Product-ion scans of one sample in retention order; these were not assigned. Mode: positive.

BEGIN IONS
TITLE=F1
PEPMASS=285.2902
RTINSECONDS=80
97.064 66
97.101 58
121.101 63
123.117 86
125.094 64
139.112 100
149.132 73
159.136 58
187.167 67
215.201 57
END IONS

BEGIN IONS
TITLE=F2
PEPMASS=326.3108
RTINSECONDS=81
135.116 5
137.130 5
215.039 3
229.212 5
249.256 5
267.263 17
285.278 100
286.281 21
303.288 17
309.191 3
END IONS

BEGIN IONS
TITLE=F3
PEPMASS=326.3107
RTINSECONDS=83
123.114 6
137.132 11
181.150 4
201.188 4
229.219 8
267.267 24
285.277 100
286.282 14
303.286 21
304.290 10
END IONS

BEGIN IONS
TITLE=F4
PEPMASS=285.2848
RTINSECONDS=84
103.075 100
107.085 53
111.117 56
117.092 83
121.102 69
123.114 52
131.107 75
145.124 61
215.200 76
243.232 57
END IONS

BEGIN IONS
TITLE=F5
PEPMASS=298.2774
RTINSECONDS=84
103.074 5
109.101 5
123.117 5
125.092 4
201.192 4
239.237 13
257.246 100
258.248 23
275.257 16
276.259 4
END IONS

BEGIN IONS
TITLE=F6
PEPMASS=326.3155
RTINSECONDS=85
95.085 8
111.123 6
123.115 5
127.146 5
187.167 4
265.254 4
267.266 19
285.279 100
286.282 24
303.286 32
END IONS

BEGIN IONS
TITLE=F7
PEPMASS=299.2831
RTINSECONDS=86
95.085 12
103.072 8
109.104 9
117.090 9
123.117 11
187.166 6
239.237 26
257.247 100
258.250 17
275.257 30
END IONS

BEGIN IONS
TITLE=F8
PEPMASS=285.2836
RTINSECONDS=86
97.099 65
103.076 89
125.095 60
135.117 59
149.131 83
159.134 100
163.144 77
173.153 80
187.169 69
247.243 84
END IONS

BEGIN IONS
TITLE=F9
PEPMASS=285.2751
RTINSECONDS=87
103.074 15
121.101 8
135.116 9
139.111 16
153.128 8
173.154 8
201.184 16
229.214 10
283.264 8
285.278 100
END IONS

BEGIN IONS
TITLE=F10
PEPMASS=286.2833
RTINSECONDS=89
109.099 47
135.118 45
139.108 40
153.126 39
159.138 37
187.167 37
201.186 45
215.199 42
243.231 96
286.284 100
END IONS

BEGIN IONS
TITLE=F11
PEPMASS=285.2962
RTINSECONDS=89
103.074 100
117.087 71
135.115 31
139.110 31
173.152 43
187.169 43
205.199 42
215.199 31
247.238 45
265.252 58
END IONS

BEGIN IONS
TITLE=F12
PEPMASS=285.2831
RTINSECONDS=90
93.069 51
103.077 85
117.091 100
121.101 58
139.113 56
153.128 60
173.152 73
215.201 94
229.213 61
247.239 67
END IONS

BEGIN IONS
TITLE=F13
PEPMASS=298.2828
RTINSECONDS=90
95.085 6
103.077 5
137.135 7
159.137 6
173.154 5
239.238 15
257.247 100
258.249 21
275.258 17
276.257 8
END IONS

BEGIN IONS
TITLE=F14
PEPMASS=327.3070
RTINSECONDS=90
111.116 7
125.097 4
201.183 5
249.256 6
267.268 19
285.278 100
286.280 23
287.286 6
303.289 19
304.288 6
END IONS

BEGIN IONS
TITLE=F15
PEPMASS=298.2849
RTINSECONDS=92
103.073 8
110.107 6
123.115 8
125.136 7
201.188 6
239.235 17
257.247 100
258.249 20
259.260 6
275.255 32
END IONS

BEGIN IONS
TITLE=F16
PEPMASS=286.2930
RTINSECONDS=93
103.074 100
111.081 51
111.117 46
117.093 69
131.106 48
145.121 51
159.136 54
173.155 73
215.198 48
265.253 54
END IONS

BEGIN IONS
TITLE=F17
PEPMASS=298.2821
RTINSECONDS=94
95.084 6
103.077 5
113.134 5
125.134 6
173.152 6
239.234 12
257.248 100
258.246 15
275.256 37
276.262 9
END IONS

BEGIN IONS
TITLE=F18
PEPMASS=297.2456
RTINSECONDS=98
95.087 6
109.099 9
153.127 5
201.180 6
239.234 19
240.240 5
257.247 100
258.248 22
275.258 31
276.261 5
END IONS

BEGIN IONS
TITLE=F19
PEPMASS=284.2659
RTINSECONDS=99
103.075 100
131.111 40
145.119 65
149.132 67
153.131 43
173.151 50
215.198 67
229.217 60
233.210 40
265.252 42
END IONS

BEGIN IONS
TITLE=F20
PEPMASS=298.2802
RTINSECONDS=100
123.116 4
139.149 5
167.146 4
221.230 5
237.216 4
239.235 14
257.246 100
258.249 21
259.248 4
275.258 15
END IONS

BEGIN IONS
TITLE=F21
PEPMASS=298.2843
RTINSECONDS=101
95.086 7
109.098 7
117.090 6
123.115 6
237.218 8
239.234 19
240.235 6
257.246 100
258.250 17
275.257 38
END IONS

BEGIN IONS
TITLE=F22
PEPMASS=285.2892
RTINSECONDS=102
103.074 75
107.086 74
109.102 55
125.097 62
135.115 84
139.111 78
145.122 64
201.184 81
215.199 74
265.251 100
END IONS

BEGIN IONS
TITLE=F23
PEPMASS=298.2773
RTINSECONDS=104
95.085 8
103.076 9
109.102 12
117.091 11
121.102 8
163.147 11
239.236 26
257.246 100
258.251 39
275.257 32
END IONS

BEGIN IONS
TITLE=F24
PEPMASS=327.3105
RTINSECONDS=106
109.100 12
117.090 10
139.105 6
187.166 7
249.256 9
267.267 19
285.277 100
286.280 29
303.289 14
304.292 7
END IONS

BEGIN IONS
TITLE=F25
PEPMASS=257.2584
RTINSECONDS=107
103.075 100
117.091 24
131.106 25
145.124 16
149.133 19
153.126 16
173.154 27
187.168 31
201.185 23
219.207 23
END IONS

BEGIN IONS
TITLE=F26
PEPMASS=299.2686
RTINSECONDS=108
109.101 5
121.101 4
125.094 4
201.186 5
239.237 20
240.239 7
257.246 100
258.250 26
275.257 21
276.259 8
END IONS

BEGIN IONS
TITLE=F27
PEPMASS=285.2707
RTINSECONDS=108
97.101 54
103.074 51
117.090 100
145.122 43
149.132 55
153.126 39
163.148 38
215.199 56
243.231 45
244.995 42
END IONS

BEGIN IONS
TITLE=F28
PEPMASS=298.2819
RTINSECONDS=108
95.087 7
125.097 9
221.224 9
239.235 23
240.234 8
257.246 100
258.248 21
259.258 6
275.256 37
276.257 12
END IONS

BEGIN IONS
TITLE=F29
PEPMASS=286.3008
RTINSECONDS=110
95.084 67
101.061 76
103.076 71
117.090 100
131.105 95
135.116 88
139.110 57
149.134 95
174.152 50
243.231 71
END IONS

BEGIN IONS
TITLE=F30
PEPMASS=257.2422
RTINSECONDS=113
103.075 100
111.114 58
117.090 47
121.100 66
131.106 55
135.118 60
139.114 44
159.137 49
167.145 86
219.217 48
END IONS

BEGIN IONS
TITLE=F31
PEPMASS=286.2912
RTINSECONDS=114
103.075 100
109.098 61
111.116 67
157.119 79
187.172 74
201.182 82
215.198 88
229.213 79
247.238 62
267.263 59
END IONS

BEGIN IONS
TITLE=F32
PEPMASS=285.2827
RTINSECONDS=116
103.075 100
111.114 48
117.089 50
125.096 81
153.131 52
167.144 64
181.159 45
187.168 63
247.237 59
265.142 44
END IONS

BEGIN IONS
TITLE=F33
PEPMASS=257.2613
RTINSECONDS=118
97.068 40
103.075 76
111.080 59
117.090 100
131.105 47
149.135 51
167.143 54
173.153 41
201.181 50
255.111 40
END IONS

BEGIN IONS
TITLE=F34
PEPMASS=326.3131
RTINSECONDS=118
123.113 7
177.161 6
187.166 6
202.192 7
265.243 6
267.268 24
285.279 100
286.280 21
303.285 29
304.296 7
END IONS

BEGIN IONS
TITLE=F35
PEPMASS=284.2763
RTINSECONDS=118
103.074 100
139.113 78
149.133 62
153.130 62
159.136 60
163.152 62
205.186 52
227.190 40
229.213 51
249.255 41
END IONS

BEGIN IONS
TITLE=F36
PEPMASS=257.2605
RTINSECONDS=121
103.075 100
117.091 61
125.097 71
135.116 60
153.128 69
159.138 63
163.145 68
173.152 62
187.167 82
219.208 77
END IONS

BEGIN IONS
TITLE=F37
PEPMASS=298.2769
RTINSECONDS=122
123.114 7
135.113 7
159.137 8
201.183 7
239.235 22
240.241 11
257.246 100
258.250 27
275.257 14
276.260 7
END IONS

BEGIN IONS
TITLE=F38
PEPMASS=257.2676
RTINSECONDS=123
103.075 100
111.119 44
113.129 34
117.090 66
129.097 35
132.106 47
145.124 51
149.128 47
173.153 59
225.227 37
END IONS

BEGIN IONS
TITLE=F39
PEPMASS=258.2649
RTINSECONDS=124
103.074 100
117.090 59
121.101 56
125.095 42
131.103 56
153.125 39
173.152 55
187.168 73
203.048 39
249.073 41
END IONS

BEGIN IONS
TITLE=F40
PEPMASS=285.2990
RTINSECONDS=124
107.084 80
111.116 62
139.132 58
151.149 51
159.139 76
191.175 73
195.174 53
209.193 62
227.066 58
283.146 100
END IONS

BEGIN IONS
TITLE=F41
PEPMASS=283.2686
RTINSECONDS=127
103.075 72
111.115 60
129.091 66
145.123 100
191.178 84
201.182 60
215.196 79
233.211 64
243.232 59
265.247 74
END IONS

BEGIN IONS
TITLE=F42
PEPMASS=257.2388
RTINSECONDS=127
103.074 100
117.092 38
125.099 37
131.105 52
139.110 54
145.124 48
159.138 68
163.146 52
169.933 32
215.197 38
END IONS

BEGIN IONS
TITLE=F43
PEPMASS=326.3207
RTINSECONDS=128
137.129 7
153.128 8
167.176 7
187.172 6
247.243 7
267.270 12
285.278 100
286.279 13
303.289 22
304.293 6
END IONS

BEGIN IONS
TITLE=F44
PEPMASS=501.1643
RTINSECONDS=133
233.115 100
272.876 57
323.129 55
345.109 52
358.119 52
378.121 57
416.076 50
446.103 50
483.952 50
499.186 50
END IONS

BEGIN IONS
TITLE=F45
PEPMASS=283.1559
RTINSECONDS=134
107.049 42
109.104 39
111.077 52
149.136 41
173.154 100
215.200 53
229.219 56
247.242 79
265.250 49
281.135 55
END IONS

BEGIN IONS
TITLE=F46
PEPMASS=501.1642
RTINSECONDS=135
101.970 83
219.055 100
233.116 96
283.115 87
303.062 83
388.094 83
438.102 83
498.142 78
499.141 83
END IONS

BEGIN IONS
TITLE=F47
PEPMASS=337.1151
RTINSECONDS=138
111.083 89
151.095 81
155.137 77
158.027 85
253.074 77
268.031 81
275.259 92
289.095 89
297.035 100
335.154 92
END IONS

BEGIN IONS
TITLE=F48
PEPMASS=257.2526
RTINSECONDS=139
103.076 100
117.090 49
121.103 50
125.093 43
131.103 70
149.133 46
159.138 48
173.153 49
187.165 45
219.204 61
END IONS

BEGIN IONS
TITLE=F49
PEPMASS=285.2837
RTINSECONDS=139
103.074 100
109.108 40
118.095 39
149.134 59
153.125 53
173.152 55
187.170 44
201.182 49
229.218 63
283.151 89
END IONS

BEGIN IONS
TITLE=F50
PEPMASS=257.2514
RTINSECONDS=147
93.073 25
103.075 88
117.090 100
131.109 29
135.113 30
139.113 35
159.139 31
173.153 24
187.169 39
205.181 26
END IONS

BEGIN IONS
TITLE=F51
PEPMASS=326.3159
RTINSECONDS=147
97.101 7
115.075 7
131.052 8
249.254 13
267.264 21
268.268 9
285.277 100
286.285 28
303.287 35
304.289 9
END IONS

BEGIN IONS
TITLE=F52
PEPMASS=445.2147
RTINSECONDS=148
205.124 7
211.112 13
217.122 11
247.029 8
247.133 23
248.134 8
265.143 100
266.147 21
277.162 7
340.981 7
END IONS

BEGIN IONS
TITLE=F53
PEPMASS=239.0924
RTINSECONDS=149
95.087 94
103.059 68
109.101 77
123.117 68
152.013 68
183.106 94
187.009 68
218.981 77
225.111 100
235.087 71
END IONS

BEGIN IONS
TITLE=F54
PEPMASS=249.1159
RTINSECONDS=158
115.054 57
128.060 56
129.068 89
141.070 83
173.057 76
189.091 67
204.080 100
217.087 81
231.100 87
233.120 69
END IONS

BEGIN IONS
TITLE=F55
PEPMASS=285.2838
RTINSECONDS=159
101.060 61
103.075 63
107.090 70
149.135 61
159.135 100
173.152 61
187.165 98
243.228 79
247.241 60
265.247 54
END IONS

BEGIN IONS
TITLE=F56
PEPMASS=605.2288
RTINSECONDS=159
219.103 65
252.129 100
267.128 79
365.127 85
405.187 68
521.189 71
580.182 68
585.072 68
587.417 68
603.206 71
END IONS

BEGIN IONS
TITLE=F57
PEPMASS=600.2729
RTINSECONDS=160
131.086 9
159.081 9
181.051 9
201.092 9
219.101 10
249.111 100
250.117 12
265.100 9
267.121 64
268.125 24
END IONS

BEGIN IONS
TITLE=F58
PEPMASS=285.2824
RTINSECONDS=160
103.074 100
135.115 43
153.126 51
177.164 45
181.157 45
187.169 56
215.201 43
233.208 42
247.243 47
283.149 76
END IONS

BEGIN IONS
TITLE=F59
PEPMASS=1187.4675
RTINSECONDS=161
249.111 26
249.205 6
267.120 29
444.173 7
600.265 7
601.264 6
605.216 100
606.220 24
607.228 9
608.246 8
END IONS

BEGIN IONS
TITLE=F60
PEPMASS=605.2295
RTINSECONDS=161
151.041 48
233.085 44
250.115 70
267.149 58
291.117 100
315.169 44
405.191 68
451.139 44
602.720 88
603.210 72
END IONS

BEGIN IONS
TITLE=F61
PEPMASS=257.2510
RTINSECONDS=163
103.075 26
105.035 14
109.101 20
111.080 11
131.105 13
139.109 13
145.121 15
187.170 15
219.209 17
257.247 100
END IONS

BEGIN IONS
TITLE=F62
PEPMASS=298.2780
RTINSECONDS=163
125.097 10
210.083 9
211.067 8
239.088 14
239.238 10
257.246 100
258.250 20
261.149 9
275.256 28
276.247 7
END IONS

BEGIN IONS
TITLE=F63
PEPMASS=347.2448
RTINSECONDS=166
123.079 8
125.061 8
165.077 8
177.010 11
185.114 100
186.117 11
232.036 9
272.036 8
277.192 8
299.091 13
END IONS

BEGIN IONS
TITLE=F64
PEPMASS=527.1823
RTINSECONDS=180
140.048 7
154.062 6
181.048 100
182.053 16
185.080 23
199.060 17
325.087 13
337.106 6
343.102 33
365.132 5
END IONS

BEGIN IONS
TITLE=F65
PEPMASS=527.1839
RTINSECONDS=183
125.058 8
153.055 7
181.049 100
182.054 12
185.080 19
186.081 7
199.059 22
325.091 15
337.105 8
343.100 28
END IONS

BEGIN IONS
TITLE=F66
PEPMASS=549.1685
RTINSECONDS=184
181.053 50
268.076 44
305.135 44
307.153 52
319.931 52
337.111 100
359.143 44
470.980 69
528.984 43
547.214 54
END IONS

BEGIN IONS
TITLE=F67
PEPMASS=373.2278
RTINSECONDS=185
107.086 14
119.086 9
123.081 11
133.099 10
135.115 26
155.077 8
175.145 14
193.157 38
211.169 100
212.171 13
END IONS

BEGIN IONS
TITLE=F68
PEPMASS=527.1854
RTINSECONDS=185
127.035 7
153.056 7
154.063 11
181.048 100
182.053 15
183.050 9
185.081 30
199.058 14
275.078 11
343.102 20
END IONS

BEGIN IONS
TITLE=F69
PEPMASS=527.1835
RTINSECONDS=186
109.029 11
125.058 9
153.056 19
154.059 8
181.048 100
182.051 26
185.079 14
199.058 15
325.093 21
343.101 41
END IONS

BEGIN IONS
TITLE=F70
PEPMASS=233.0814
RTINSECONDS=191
98.971 5
149.056 5
170.906 5
181.014 5
200.084 6
217.097 4
218.115 5
222.096 6
231.098 4
233.078 100
END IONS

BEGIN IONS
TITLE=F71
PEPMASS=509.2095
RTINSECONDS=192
140.045 9
179.117 7
181.049 100
182.050 13
183.052 8
283.263 12
311.299 7
325.092 10
326.089 8
343.097 26
END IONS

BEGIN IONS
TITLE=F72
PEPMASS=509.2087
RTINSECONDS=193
123.046 7
140.047 10
153.055 14
171.062 11
181.048 100
182.053 17
199.058 14
325.093 13
343.105 38
345.105 6
END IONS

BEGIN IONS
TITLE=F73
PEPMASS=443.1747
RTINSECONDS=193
105.033 7
179.144 7
233.078 100
234.083 19
235.081 11
301.075 7
307.156 8
393.226 7
411.502 7
426.244 7
END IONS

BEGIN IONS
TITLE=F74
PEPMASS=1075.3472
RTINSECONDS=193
181.050 6
185.077 5
219.983 5
343.097 11
527.176 10
544.212 8
545.210 5
549.156 100
550.160 36
551.160 11
END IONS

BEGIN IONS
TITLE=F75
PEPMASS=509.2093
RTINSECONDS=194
141.830 8
181.048 100
182.052 15
183.054 10
199.057 11
325.089 13
326.090 11
343.103 42
428.735 8
507.258 8
END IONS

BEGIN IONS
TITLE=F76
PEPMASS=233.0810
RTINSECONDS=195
144.127 9
153.975 7
157.067 7
191.057 8
209.044 6
217.100 9
217.146 7
233.078 100
END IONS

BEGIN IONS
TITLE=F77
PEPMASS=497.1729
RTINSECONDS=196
125.060 14
151.038 100
169.049 29
186.086 21
253.071 15
295.081 18
296.089 14
311.296 19
313.092 35
415.245 13
END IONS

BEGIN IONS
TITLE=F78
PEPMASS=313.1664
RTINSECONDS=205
127.072 46
149.059 100
171.108 40
179.104 36
225.112 34
252.073 34
263.167 34
271.253 46
281.189 34
311.292 44
END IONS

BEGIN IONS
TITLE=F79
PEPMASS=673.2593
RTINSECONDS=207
155.072 11
171.062 9
181.049 100
183.052 9
199.058 12
313.088 22
325.089 12
331.154 12
343.101 35
344.104 10
END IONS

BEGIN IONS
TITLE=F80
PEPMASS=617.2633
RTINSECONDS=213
101.059 7
108.053 7
133.065 8
235.134 8
236.094 8
295.191 9
301.168 8
477.045 8
615.238 17
617.256 100
END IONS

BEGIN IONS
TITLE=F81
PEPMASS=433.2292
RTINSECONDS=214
107.048 36
121.063 17
131.047 24
187.112 19
233.118 18
307.167 100
308.170 28
349.177 22
361.175 43
362.187 26
END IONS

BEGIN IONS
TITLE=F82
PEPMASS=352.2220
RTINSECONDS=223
153.127 21
206.091 21
211.134 24
217.076 20
218.123 22
249.155 21
298.194 24
332.223 20
350.199 45
352.217 100
END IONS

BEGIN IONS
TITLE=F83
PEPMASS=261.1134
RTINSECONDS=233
105.033 47
107.086 42
144.127 51
153.091 47
195.096 49
206.036 42
217.132 42
227.156 100
243.231 44
END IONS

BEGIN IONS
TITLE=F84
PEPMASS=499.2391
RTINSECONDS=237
115.051 7
137.078 8
167.055 8
233.118 11
237.081 7
261.109 100
262.112 29
265.109 7
311.295 12
313.301 7
END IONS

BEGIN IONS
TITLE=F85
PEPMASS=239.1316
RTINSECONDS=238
105.034 38
106.037 5
123.114 2
162.974 2
163.017 2
163.075 100
164.078 11
192.139 2
221.123 2
237.103 3
END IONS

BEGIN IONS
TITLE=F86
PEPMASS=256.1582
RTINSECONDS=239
97.102 4
103.075 4
105.034 18
125.138 5
149.135 5
153.087 4
163.075 100
164.079 7
165.083 4
219.217 4
END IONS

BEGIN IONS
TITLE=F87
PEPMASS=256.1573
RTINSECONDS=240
105.034 32
108.078 8
117.087 8
136.126 8
145.119 12
155.075 7
159.138 7
163.075 100
164.078 45
234.100 10
END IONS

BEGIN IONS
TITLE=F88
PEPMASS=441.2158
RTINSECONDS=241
149.134 10
192.023 9
197.022 9
247.132 9
303.283 9
307.187 9
325.101 9
334.168 9
364.107 9
441.210 100
END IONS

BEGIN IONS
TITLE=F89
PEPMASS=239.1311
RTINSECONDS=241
95.088 4
105.034 15
109.102 5
117.088 6
163.075 100
164.078 18
180.105 4
196.975 4
217.111 4
237.106 4
END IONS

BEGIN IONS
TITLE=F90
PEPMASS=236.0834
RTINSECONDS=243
82.917 3
105.034 22
117.090 19
123.049 4
139.006 3
162.979 4
163.075 100
177.092 3
199.112 4
219.147 7
END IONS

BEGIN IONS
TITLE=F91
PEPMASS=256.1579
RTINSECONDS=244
105.033 32
111.119 5
117.091 18
145.124 6
162.843 5
163.075 100
164.078 13
197.076 6
219.204 5
239.127 8
END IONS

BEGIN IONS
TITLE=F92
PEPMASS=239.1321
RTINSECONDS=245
105.033 39
106.035 3
109.100 5
111.078 3
117.089 10
123.045 5
123.114 3
153.005 3
163.075 100
164.079 26
END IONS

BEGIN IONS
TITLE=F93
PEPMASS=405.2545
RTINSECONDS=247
125.095 8
189.109 8
217.144 21
227.125 9
245.136 25
369.227 26
370.230 7
387.235 100
388.239 22
389.243 10
END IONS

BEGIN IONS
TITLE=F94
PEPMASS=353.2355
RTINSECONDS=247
109.064 48
151.078 48
179.061 45
277.143 45
323.079 45
327.158 45
329.175 45
337.188 45
351.084 55
351.212 100
END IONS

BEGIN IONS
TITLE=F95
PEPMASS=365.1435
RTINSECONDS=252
159.034 73
167.070 73
210.931 73
235.868 73
275.203 100
287.184 73
311.223 83
319.330 77
357.679 87
363.172 90
END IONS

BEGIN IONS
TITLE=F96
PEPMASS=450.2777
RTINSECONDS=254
139.022 10
171.099 17
209.121 10
227.127 73
228.131 12
245.138 100
246.147 21
397.220 18
415.229 45
416.233 16
END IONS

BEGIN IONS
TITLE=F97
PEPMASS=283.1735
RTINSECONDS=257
103.075 19
107.049 100
109.099 9
115.075 9
133.061 12
135.115 9
147.081 13
167.140 8
189.126 31
241.192 8
END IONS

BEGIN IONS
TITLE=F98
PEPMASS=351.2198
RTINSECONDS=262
125.092 61
176.109 67
183.098 64
201.078 64
218.026 67
234.085 88
252.088 73
308.209 82
314.302 64
349.198 100
END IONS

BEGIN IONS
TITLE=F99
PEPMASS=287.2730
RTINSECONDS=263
97.064 6
113.060 18
226.216 100
227.218 15
229.219 8
234.118 7
240.232 8
270.241 17
271.245 8
285.278 23
END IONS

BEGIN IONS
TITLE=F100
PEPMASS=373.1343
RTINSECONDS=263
113.979 67
121.063 67
125.023 100
142.993 75
217.070 83
296.061 100
311.085 97
315.089 83
323.054 78
341.066 92
END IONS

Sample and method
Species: Homo sapiens
Mass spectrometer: maXis
Preparation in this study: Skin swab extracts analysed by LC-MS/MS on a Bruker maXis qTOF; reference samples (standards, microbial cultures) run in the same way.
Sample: material: skin swab
Project: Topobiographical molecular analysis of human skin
